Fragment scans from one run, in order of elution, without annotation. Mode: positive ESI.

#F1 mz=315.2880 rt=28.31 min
187.0541(15), 203.0185(19), 227.0289(9), 230.0114(7), 239.1200(9), 243.2167(28), 255.1252(7), 267.2836(12), 269.2222(16), 270.2693(18), 271.1641(8), 273.2199(9), 297.3429(100), 298.2537(20)

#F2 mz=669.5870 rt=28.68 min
280.2398(8), 298.2982(27), 332.2577(9), 354.3670(16), 392.3343(9), 393.4151(9), 528.2620(16), 571.5270(19), 595.0889(15), 596.2152(9), 611.6518(100), 613.3334(9), 651.3059(25), 652.1356(10)

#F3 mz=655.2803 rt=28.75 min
311.2700(14), 316.1881(10), 331.0161(7), 441.3771(11), 543.2609(13), 567.3281(7), 569.4799(10), 570.2894(13), 595.9431(13), 596.9406(10), 598.2622(7), 599.3307(81), 637.5031(100), 638.4199(21)

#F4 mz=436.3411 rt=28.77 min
98.9841(100), 125.0033(3), 128.9531(11), 154.1231(7), 171.1481(9), 208.9527(5), 210.9497(29), 212.9467(24), 251.0460(13), 324.9130(7), 418.2879(11), 418.3626(4), 430.1278(3), 436.3453(36)

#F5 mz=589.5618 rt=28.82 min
205.9161(5), 306.3043(100), 325.1355(5), 381.0771(6), 443.2585(6), 487.1006(7), 501.5312(5), 504.1602(8), 515.2947(10), 527.5412(6), 530.8689(11), 571.5203(33), 572.5401(7), 589.5702(50)

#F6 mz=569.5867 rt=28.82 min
120.0274(4), 140.0025(4), 140.8177(4), 160.1787(4), 215.9907(3), 224.2607(3), 236.8077(4), 263.9874(4), 284.2935(65), 285.2976(100), 286.3008(47), 350.6874(4)

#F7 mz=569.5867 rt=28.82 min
284.3009(51), 285.2880(100), 286.2904(54)

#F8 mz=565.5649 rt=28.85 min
227.2713(29), 255.2150(30), 259.0267(16), 380.3512(16), 444.6925(22), 467.8849(17), 478.2340(23), 496.2754(22), 505.9337(19), 523.1130(16), 536.6221(31), 547.3801(100), 548.3812(58), 557.2125(16)

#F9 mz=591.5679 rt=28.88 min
306.3456(8), 307.3831(8), 312.2489(7), 465.5119(10), 505.8875(21), 519.3912(7), 531.5508(8), 547.7726(6), 556.5457(19), 561.4638(6), 572.9481(10), 573.6144(100), 574.4684(55), 582.1945(15)

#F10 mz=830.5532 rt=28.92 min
183.9536(15), 362.2567(7), 478.3737(2), 496.2971(12), 634.4593(4), 650.4103(3), 689.4521(2), 732.6554(2), 743.4833(4), 771.4666(11), 794.6144(11), 812.5383(100), 813.2605(3)

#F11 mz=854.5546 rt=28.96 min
184.0626(17), 496.3977(9), 636.4700(2), 713.5061(9), 731.7136(6), 752.4956(8), 766.7827(3), 767.6653(4), 795.5308(12), 796.3403(5), 811.6295(8), 818.5282(17), 836.6141(100), 837.5973(3)

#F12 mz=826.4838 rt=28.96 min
104.1068(2), 124.9995(2), 184.0729(100), 206.0726(3), 220.0517(4), 303.1253(7), 341.3038(2), 447.2861(2), 505.3067(4), 643.4218(17), 684.3408(6), 750.3879(4), 767.4148(33), 826.4874(3)

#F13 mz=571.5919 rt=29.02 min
109.0782(5), 125.9923(5), 128.9529(24), 133.0850(5), 277.2135(6), 286.2991(7), 287.3036(7), 374.1979(37), 401.2708(100), 427.2974(6), 428.2068(9), 472.2640(5), 517.6791(6), 554.4354(9)

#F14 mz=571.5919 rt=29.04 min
289.1930(22), 309.2559(20), 341.3102(37), 401.3085(48), 402.7215(21), 419.4948(18), 431.2347(24), 486.3664(23), 512.7875(45), 525.6772(24), 529.9163(33), 553.4786(100), 554.5956(43), 555.6306(20)

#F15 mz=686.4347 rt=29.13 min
394.4053(4), 403.2454(7), 449.4067(4), 545.4656(100), 546.1185(4), 601.6746(4), 623.5341(22), 626.7561(5), 628.4665(4), 630.7856(5), 643.6089(7), 668.6108(25), 670.0029(4), 678.2018(10)

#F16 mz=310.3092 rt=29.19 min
114.0267(14), 233.1569(8), 247.2373(36), 265.1322(10), 292.2633(5), 293.3217(100)

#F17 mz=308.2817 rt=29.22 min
122.0957(40), 154.1232(33), 164.9207(39), 179.0474(27), 215.8223(25), 222.9666(29), 250.2530(42), 260.9643(28), 290.1755(56), 290.2831(100)

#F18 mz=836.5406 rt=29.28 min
183.9866(9), 651.5504(100), 677.5343(4), 695.5421(19), 738.6750(6), 748.5234(3), 749.5769(12), 751.4906(5), 776.6418(5), 777.5502(17), 793.5411(26), 800.5364(7), 818.5212(66), 819.5154(5)

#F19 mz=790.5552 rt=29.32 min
572.4534(14), 605.7279(44), 636.4178(15), 649.5729(52), 650.4951(23), 658.9352(20), 667.7458(22), 690.5049(34), 692.9271(27), 703.3044(18), 713.6685(15), 747.5231(31), 772.5459(100), 773.6088(13)

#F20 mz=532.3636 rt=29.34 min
128.9530(5), 191.1425(15), 213.1242(20), 319.1112(5), 342.1411(2), 342.2123(2), 369.3348(5), 375.1706(100), 375.2252(2), 431.2332(67), 471.2828(3), 487.1238(2), 487.2956(13), 489.2932(37)

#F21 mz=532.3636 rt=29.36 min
431.2977(24), 447.1428(3), 471.3567(12), 487.2901(100), 489.3364(13), 513.7316(2), 514.4363(6), 515.4442(4)

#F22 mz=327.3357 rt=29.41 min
161.1353(3), 175.0628(6), 207.1811(2), 221.1845(3), 235.2802(3), 245.1881(4), 250.9633(100), 268.2878(4), 268.9272(4), 281.2959(32), 283.2158(3), 284.2815(2), 285.1789(6), 309.2827(37)

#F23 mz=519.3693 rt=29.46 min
306.1249(11), 362.1872(100), 418.2498(44), 474.3119(6)

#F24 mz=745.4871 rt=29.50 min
191.0687(56), 325.2893(5), 410.1501(30), 508.4182(10), 532.2614(34), 554.3008(39), 555.3479(37), 588.3180(30), 643.8270(15), 644.4901(88), 647.6090(8), 699.8448(18), 700.4899(100), 727.6287(6)

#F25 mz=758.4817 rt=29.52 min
133.0866(13), 149.0446(19), 184.0728(100), 221.0841(13), 227.2003(63), 255.2311(56), 281.0517(25), 282.2784(9), 299.0612(38), 341.0188(16), 355.0705(17), 359.0270(19), 361.1613(7), 415.0350(11)

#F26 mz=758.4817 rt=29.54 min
227.0897(35), 255.2024(53), 281.0152(61), 429.1808(41), 503.0888(79), 573.5699(31), 617.5701(40), 640.4092(19), 673.3302(20), 698.6091(32), 702.5494(23), 740.5051(85), 741.3489(44), 750.0507(100)

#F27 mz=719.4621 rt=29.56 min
135.0802(11), 136.0836(6), 149.0960(4), 150.0993(2), 163.1481(3), 184.0731(4), 191.1427(100), 192.1460(69), 193.1491(13), 463.2185(3), 621.4810(5), 719.4608(22)

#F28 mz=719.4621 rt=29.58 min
192.1607(5), 533.3608(5), 534.4308(8), 589.2821(4), 621.5969(40), 632.0952(5), 634.0387(4), 637.2082(5), 646.4288(24), 663.4071(10), 676.3344(6), 683.5995(5), 701.5968(17), 702.4675(100)

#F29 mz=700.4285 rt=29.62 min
191.0018(22), 209.2430(5), 264.1124(8), 410.2556(14), 482.3926(36), 532.1886(45), 559.5429(9), 588.4158(18), 597.1987(7), 601.8084(8), 638.3457(4), 643.1889(14), 644.3678(100), 655.4279(5)

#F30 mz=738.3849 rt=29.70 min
373.2339(5), 548.3413(100), 549.5202(6), 581.5311(4), 596.7445(5), 639.6244(9), 677.4919(6), 680.0573(9), 694.5615(24), 695.4886(31), 719.6129(19), 720.5193(10), 722.3457(6), 729.1710(9)

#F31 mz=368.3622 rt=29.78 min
251.1798(5), 252.2987(6), 296.3036(6), 307.3438(8), 309.3489(5), 310.2986(12), 322.0956(6), 323.3299(16), 327.1603(15), 333.2196(7), 336.2776(10), 339.2846(5), 350.3266(100), 351.3514(30)

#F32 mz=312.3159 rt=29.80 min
228.2679(2), 241.2739(2), 242.2715(3), 256.2762(2), 277.2636(51), 294.2674(9), 295.2912(100)

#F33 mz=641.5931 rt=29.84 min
341.3350(16), 493.3214(20), 509.7781(16), 541.6012(25), 544.3726(20), 556.2695(42), 581.2318(28), 582.3331(100), 583.1391(15), 585.3674(19), 598.3733(15), 614.5897(24), 623.6290(24), 624.7542(85)

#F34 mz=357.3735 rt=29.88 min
115.1106(35), 133.0675(21), 171.1143(24), 245.1267(39), 247.1230(14), 255.1558(100), 269.1501(9), 273.1991(20), 291.1298(17), 296.8264(11), 301.3373(12), 325.2131(12), 339.2998(29), 340.1284(10)

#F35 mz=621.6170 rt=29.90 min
310.2379(45), 311.1857(100), 312.3185(80), 313.2391(21), 341.2289(22), 360.0377(16), 466.2006(14), 478.4413(21), 505.1370(17), 511.2445(13), 529.4716(15), 559.8893(14), 561.4828(17), 603.3723(81)

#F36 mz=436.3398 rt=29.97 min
98.9840(100), 106.8539(3), 128.9532(7), 154.1222(7), 155.8970(3), 171.1487(5), 210.9495(10), 212.9456(7), 251.0458(10), 342.9940(4), 354.2736(59), 376.2180(14), 394.2305(9), 418.2910(6)

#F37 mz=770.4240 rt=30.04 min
206.0633(4), 223.0251(12), 341.2744(3), 548.3544(18), 629.4437(18), 647.5063(11), 727.4379(100), 753.4738(5)

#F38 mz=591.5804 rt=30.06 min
265.2911(4), 282.2008(64), 310.2843(100), 505.0869(3), 506.8316(4), 546.5125(3), 547.4774(2), 573.4425(13), 574.4948(12)

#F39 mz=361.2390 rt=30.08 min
184.2017(27), 189.0914(8), 208.2519(85), 220.0520(100), 221.2088(8), 237.2079(10), 293.2372(12), 294.2278(10), 295.1917(11), 312.3092(12), 316.1493(9), 330.2800(45), 343.1180(40), 344.2263(26)

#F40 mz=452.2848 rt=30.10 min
191.1608(12), 205.9944(7), 332.3224(7), 367.0298(14), 375.3985(8), 380.3433(7), 392.3929(17), 394.2875(8), 396.2018(8), 407.2671(100), 420.2884(6), 434.3311(36), 435.3786(28), 436.3633(29)

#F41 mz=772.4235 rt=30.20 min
208.0546(3), 225.0524(9), 341.3555(3), 548.3469(13), 549.5024(3), 550.4307(2), 631.5208(17), 649.5968(9), 674.5421(3), 728.3915(3), 729.4185(100), 730.1188(4), 754.7676(3), 755.5398(4)

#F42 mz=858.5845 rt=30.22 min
183.9967(18), 207.9185(3), 402.2659(2), 524.4060(3), 651.6857(4), 672.5652(4), 673.5647(27), 700.5696(15), 701.5413(3), 717.6625(2), 771.4772(18), 804.7246(2), 822.6302(33), 840.6122(100)

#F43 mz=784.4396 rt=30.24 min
206.1565(3), 223.0250(9), 341.3730(3), 562.4915(38), 643.4702(16), 661.4843(11), 724.4897(2), 741.4437(100), 742.6431(2), 766.5710(2), 767.5956(7)

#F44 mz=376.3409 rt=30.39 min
136.9704(24), 151.1273(50), 169.1987(16), 216.0979(21), 244.1191(35), 245.2718(32), 249.1660(100), 264.9867(42), 290.3556(54), 290.9941(21), 302.3527(46), 316.1237(96), 340.4084(45), 359.3700(37)

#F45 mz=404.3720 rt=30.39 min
128.9534(4), 137.0181(31), 138.0216(4), 206.0716(3), 207.0772(3), 321.2178(5), 329.2419(16), 330.2455(100), 369.3119(2), 386.3394(3), 387.2653(11), 404.3751(14)

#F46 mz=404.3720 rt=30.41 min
136.9759(17), 138.0594(3), 321.1986(4), 329.3061(21), 330.2116(100), 331.2908(2), 341.1960(3), 359.2840(3), 369.2899(5), 386.2975(18), 387.2413(58), 387.9839(3)

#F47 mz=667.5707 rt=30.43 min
184.1257(36), 185.0604(49), 202.1426(37), 280.1551(22), 296.3184(33), 370.2974(45), 398.1097(23), 607.1447(38), 608.1290(24), 609.5090(100), 611.5085(24), 622.9003(24), 649.4800(89), 650.5839(23)

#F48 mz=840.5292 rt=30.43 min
95.0854(5), 120.9659(6), 131.0847(6), 147.0797(6), 184.0729(100), 207.9975(28), 310.3095(9), 323.1999(5), 341.3041(42), 583.4318(6), 655.5552(5), 681.5056(18), 699.5204(7), 779.4882(5)

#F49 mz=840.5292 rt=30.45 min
207.9734(3), 341.3069(3), 633.6740(3), 655.6877(11), 663.5471(8), 681.6312(8), 699.6366(12), 724.6302(4), 753.6310(4), 779.5599(5), 781.5040(3), 797.6323(9), 804.5254(17), 822.5856(100)

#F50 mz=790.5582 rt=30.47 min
184.0296(12), 198.0638(10), 465.2274(12), 486.4322(12), 505.2971(13), 587.3358(9), 605.7037(100), 636.5913(10), 649.6368(39), 692.6949(19), 704.3911(14), 705.7134(10), 747.5328(45), 772.5688(43)

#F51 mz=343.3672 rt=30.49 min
81.0333(17), 95.0882(13), 97.1228(21), 109.0596(10), 110.1368(24), 125.1686(17), 251.3118(19), 269.3127(32), 286.3361(32), 287.2301(100), 299.3558(13), 311.2932(16), 312.3181(18), 325.3280(33)

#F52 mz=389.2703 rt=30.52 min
170.0424(9), 184.1739(3), 186.2037(2), 205.9754(25), 250.2566(3), 306.1519(47), 372.2075(100)

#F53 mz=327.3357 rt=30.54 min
165.1404(3), 174.9229(9), 187.1413(3), 197.1319(4), 203.1521(3), 215.1316(6), 239.2718(8), 250.9444(100), 252.0094(4), 267.0479(5), 281.2293(3), 291.3492(10), 309.3608(18), 310.3584(6)

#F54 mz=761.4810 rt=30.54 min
124.9997(3), 184.0729(100), 185.0766(11), 219.1740(20), 761.4891(3)

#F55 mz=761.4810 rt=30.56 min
184.0188(13), 203.1107(6), 219.1193(100), 403.3659(5), 520.2217(3), 576.4509(7), 632.2924(12), 687.6295(7), 688.4773(17), 743.5294(8), 744.4484(22)

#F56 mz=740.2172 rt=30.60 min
233.1983(70), 366.2764(56), 418.6742(45), 540.2369(57), 549.4528(51), 555.3519(47), 599.5723(70), 665.7363(63), 676.6906(79), 681.3646(100), 696.2007(59), 721.6746(59), 722.6219(83), 728.6395(92)

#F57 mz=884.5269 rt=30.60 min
93.0700(4), 184.0728(100), 185.0783(4), 273.0290(3), 341.3031(32), 391.1186(4), 465.2375(6), 508.2787(4), 513.2341(7), 582.8051(3), 699.5125(4), 717.4382(4), 797.5052(52), 841.4704(4)

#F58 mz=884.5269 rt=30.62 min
526.3715(7), 552.3789(9), 600.3360(12), 624.4235(6), 650.4846(5), 681.4915(9), 699.5107(36), 797.5621(85), 798.9293(8), 825.4390(6), 841.5951(7), 848.6007(20), 866.5438(100), 867.4485(12)

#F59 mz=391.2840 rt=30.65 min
170.0961(18), 184.2057(5), 206.0728(7), 207.0759(9), 208.0696(55), 209.0774(3), 250.2524(16), 251.2562(3), 306.1987(5), 307.2012(19), 308.1946(100), 337.2758(3), 373.2478(19), 374.2415(98)

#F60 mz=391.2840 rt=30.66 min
170.0700(10), 206.0450(2), 207.0262(3), 208.0309(26), 250.2611(4), 307.1820(5), 308.1947(44), 373.3238(12), 374.2498(100)

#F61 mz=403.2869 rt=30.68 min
136.9739(3), 170.0656(10), 198.2210(4), 200.2133(3), 206.0237(26), 264.2503(3), 320.2342(50), 329.2385(18), 386.2626(100)

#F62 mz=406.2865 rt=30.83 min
170.0447(11), 171.0623(5), 200.1989(4), 206.0922(3), 208.0045(29), 209.0293(10), 264.3166(3), 265.3319(2), 322.2281(44), 323.1952(32), 388.2726(100), 389.2629(79)

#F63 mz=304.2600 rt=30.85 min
96.1161(4), 98.1262(6), 118.1197(4), 157.0227(10), 178.0034(7), 218.8806(5), 222.1850(7), 223.0438(7), 244.2895(19), 259.2426(9), 262.0626(9), 268.1628(9), 286.2624(69), 287.2635(100)

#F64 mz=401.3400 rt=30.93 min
175.0817(6), 203.1715(3), 205.1667(3), 217.1982(4), 219.2249(4), 253.1639(6), 257.2611(6), 271.1752(5), 275.2320(3), 341.2652(3), 355.3299(7), 365.3089(74), 383.3162(100), 401.3445(46)

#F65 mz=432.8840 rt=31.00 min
98.9840(100), 178.0414(4), 204.0570(4), 208.9525(26), 210.9496(33), 212.9464(4), 222.0671(3), 233.0834(21), 320.9183(6), 322.9156(5), 334.2290(6), 415.2865(48), 416.2710(4)

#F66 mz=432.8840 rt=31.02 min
208.8896(4), 210.8783(4), 233.1080(5), 318.8597(4), 320.8747(41), 322.8534(33), 415.2574(100), 416.3115(6)

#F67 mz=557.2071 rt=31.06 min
183.1180(13), 339.9670(11), 538.8085(4), 540.1464(100), 540.7868(3)

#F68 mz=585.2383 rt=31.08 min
339.3718(9), 401.3123(8), 501.0261(8), 510.8524(8), 521.4661(100), 522.5250(55), 525.3583(10), 527.5495(13), 539.4405(23), 540.4915(34), 566.2649(11), 567.5234(43), 568.4279(14), 576.8057(19)

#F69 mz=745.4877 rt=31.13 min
203.0368(5), 219.0749(100), 560.3182(3), 616.4425(3), 647.5381(7), 659.2758(2), 672.2928(14), 689.3782(6), 727.5288(16), 728.4220(36)

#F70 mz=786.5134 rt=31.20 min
184.0398(44), 475.5754(17), 562.3853(37), 601.6372(31), 610.4406(12), 627.5175(12), 645.6215(27), 716.2007(10), 726.3494(11), 730.2744(15), 743.5228(100), 767.4403(9), 768.5436(59), 769.7849(14)

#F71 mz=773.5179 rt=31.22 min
208.1071(7), 219.0877(6), 225.0029(9), 549.4744(14), 615.5100(6), 632.4718(22), 650.5496(13), 675.5946(17), 722.3239(7), 729.4413(10), 730.4684(94), 755.7051(21), 756.6165(100), 757.7244(6)

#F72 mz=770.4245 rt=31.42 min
205.9872(4), 223.0170(12), 341.2741(3), 548.3583(20), 629.4620(16), 647.5645(10), 727.4211(100), 728.1720(2), 753.5479(6)

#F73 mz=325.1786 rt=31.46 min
165.0845(7), 191.1558(6), 195.1566(6), 211.0892(7), 213.1817(12), 233.1630(6), 264.9900(9), 267.1854(10), 269.1464(29), 282.9356(11), 290.3177(37), 293.1331(6), 307.1799(100), 308.2418(73)

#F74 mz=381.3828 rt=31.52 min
193.1561(8), 225.0725(7), 249.1874(6), 253.3003(5), 269.1815(7), 273.2368(7), 275.0630(6), 291.2600(12), 309.2542(74), 325.2088(48), 337.2621(48), 339.1204(5), 353.2669(100), 363.3291(75)

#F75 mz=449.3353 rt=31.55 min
235.1384(4), 330.0253(5), 335.1964(4), 363.3698(4), 387.3720(4), 389.2664(11), 393.1805(4), 404.1472(21), 405.0650(4), 413.3890(3), 431.3665(100), 432.3321(21), 433.1190(4), 440.5274(8)

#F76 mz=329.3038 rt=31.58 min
98.9841(100), 115.8799(4), 123.1130(4), 127.9800(3), 128.9530(14), 146.1857(4), 174.9923(10), 180.7856(4), 187.1094(6), 195.0349(6), 222.0087(3), 255.1204(8)

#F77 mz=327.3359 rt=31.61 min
91.9012(3), 95.0850(6), 98.9841(100), 124.0153(4), 151.8587(3), 156.8546(3), 164.9203(12), 165.0534(4), 174.9922(29), 230.8588(4), 251.0002(6), 266.7977(4), 303.8477(3), 327.3393(15)

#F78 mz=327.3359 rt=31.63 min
175.1138(13), 212.8192(4), 235.2012(3), 245.0490(4), 250.9239(100), 253.3147(7), 263.2307(3), 267.2802(6), 271.2390(5), 281.2772(12), 285.0868(4), 291.3446(3), 309.2520(27), 310.3555(5)

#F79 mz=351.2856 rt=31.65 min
111.0974(12), 205.2314(15), 221.1847(11), 245.2981(18), 266.1946(12), 269.0181(34), 279.2370(32), 285.3497(31), 293.1069(12), 301.3536(19), 307.0716(16), 316.3569(16), 333.3143(100), 334.3217(71)

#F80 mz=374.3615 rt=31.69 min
153.0612(23), 228.1519(22), 301.2981(11), 319.2292(100), 356.2913(17)

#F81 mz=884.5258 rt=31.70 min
105.0706(6), 117.0697(11), 184.0728(100), 333.1439(6), 341.3037(50), 421.1965(13), 465.2366(7), 508.2730(10), 513.2333(9), 535.2037(6), 600.2328(10), 796.4473(30), 797.5051(95), 866.4916(16)

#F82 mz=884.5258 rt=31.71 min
341.2790(4), 508.3973(7), 600.2756(11), 624.5888(5), 632.4933(4), 681.6442(8), 699.5212(24), 779.7473(5), 796.5239(22), 797.5333(61), 825.6110(10), 848.6846(13), 866.5874(100), 867.5880(7)

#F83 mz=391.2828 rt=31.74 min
113.0618(30), 148.9424(91), 166.9432(20), 261.0328(22), 279.1008(100)

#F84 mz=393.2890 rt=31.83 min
113.1381(37), 114.1482(13), 115.1056(14), 149.0418(36), 149.9889(49), 151.0341(38), 167.0312(12), 239.1067(10), 261.0096(9), 263.2053(16), 280.1568(65), 281.2215(100), 291.0970(9), 375.3837(26)

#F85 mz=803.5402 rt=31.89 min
413.3238(35), 464.1875(18), 497.4945(26), 499.2787(14), 517.3563(20), 618.6007(13), 662.6125(51), 716.7750(19), 745.6332(22), 760.5106(41), 773.6273(34), 781.0277(18), 785.6459(100), 795.1183(45)

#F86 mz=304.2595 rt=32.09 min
172.0787(9), 185.1958(25), 219.0570(28), 227.2891(24), 236.1747(24), 244.1442(23), 249.2772(29), 259.2042(9), 262.1628(12), 269.3080(22), 286.0749(82), 287.3570(100)

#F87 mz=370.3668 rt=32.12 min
106.0863(8), 116.9677(23), 118.9838(2), 128.9529(5), 159.0160(3), 192.8954(3), 195.0356(100), 268.9494(7), 310.9964(6), 328.0813(8), 329.0073(4), 370.3697(7)

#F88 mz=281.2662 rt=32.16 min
115.0153(4), 129.0770(5), 142.1408(6), 149.1144(8), 163.0860(9), 167.1403(5), 177.0851(7), 184.2222(9), 191.0866(4), 205.1820(4), 247.1969(39), 247.8333(13), 263.0546(11), 265.2290(100)

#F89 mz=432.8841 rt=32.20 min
208.9598(8), 210.9168(7), 299.2979(5), 318.8261(11), 320.8935(100), 321.7838(3), 322.9133(57), 387.2770(2), 414.3525(3), 415.2963(26), 416.3087(6)

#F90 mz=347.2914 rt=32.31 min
151.0215(17), 168.0980(17), 170.1324(27), 181.0535(25), 227.1173(9), 248.2927(12), 261.0219(10), 277.9748(22), 291.2345(64), 297.1742(9), 299.2448(10), 319.2254(19), 329.1631(100), 345.1554(25)

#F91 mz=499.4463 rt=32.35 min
289.1166(100), 366.0941(3), 367.4535(4), 414.2470(41), 428.3210(16), 439.4906(7), 440.9507(3), 441.7641(3), 443.4837(5), 454.4527(3), 467.3534(4), 481.3702(20), 482.3430(10), 490.8929(5)

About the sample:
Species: Mus musculus
MS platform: LTQ Orbitrap Velos
Material: brain cortex
Strain: C57BL/6J
Treatment: mock (PBS)
Method: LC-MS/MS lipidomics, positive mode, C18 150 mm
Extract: MPLEx chloroform/methanol, lipid phase
Time: 4 days
Study: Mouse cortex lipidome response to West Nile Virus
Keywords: omics, lipidomics, WNV
MassIVE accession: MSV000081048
